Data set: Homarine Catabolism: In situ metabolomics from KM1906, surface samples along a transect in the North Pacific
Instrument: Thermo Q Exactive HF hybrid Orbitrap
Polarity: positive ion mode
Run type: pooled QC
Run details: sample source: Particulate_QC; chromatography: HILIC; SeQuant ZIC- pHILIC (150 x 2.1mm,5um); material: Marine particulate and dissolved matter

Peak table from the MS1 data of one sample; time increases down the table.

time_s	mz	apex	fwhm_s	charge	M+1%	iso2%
567	67.042	3.2e4	8	-	-	-
568	592.204	5.4e4	15	-	-	-
568	496.061	3.8e4	11	-	-	-
569	180.102	1.9e5	12	-	-	-
569	363.553	5.1e4	13	-	-	-
569	507.046	4.3e4	21	-	-	-
569	242.223	4.1e4	15	-	-	-
569	90.061	3.7e4	9	-	-	-
571	177.058	1.7e5	5	-	-	-
571	165.055	1.5e5	26	-	-	-
571	182.094	1.2e5	17	-	-	-
571	271.129	4.4e4	8	-	-	-
571	291.038	3.9e4	5	-	-	-
571	61.049	3.5e4	25	-	-	-
572	874.074	7.6e4	12	-	-	-
572	196.037	3.3e4	7	-	-	-
572	124.011	2.8e4	9	-	-	-
573	720.019	1.6e5	81	-	-	-
573	123.044	9.7e4	25	-	-	-
573	159.030	5.0e4	57	-	-	-
573	132.497	5.0e4	5	-	-	-
573	84.081	2.9e4	10	-	-	-
574	718.023	2.0e5	66	-	-	-
574	722.017	1.1e5	96	-	-	-
574	119.049	6.2e4	25	-	-	-
574	97.029	5.0e4	15	-	-	-
574	125.108	4.6e4	17	-	-	-
574	716.562	4.0e4	17	-	-	-
575	232.988	1.1e5	15	-	-	-
575	93.022	1.1e5	13	-	-	-
575	147.044	5.5e4	14	-	-	-
575	144.138	3.2e4	11	-	-	-
576	140.011	9.1e4	16	-	-	-
576	85.029	8.2e4	12	-	-	-
576	172.037	6.6e4	18	-	-	-
576	607.560	6.0e4	13	-	-	-
576	73.065	4.8e4	20	-	-	-
576	131.709	4.3e4	6	-	-	-
576	121.032	3.9e4	5	-	-	-
576	556.554	3.6e4	7	-	-	-
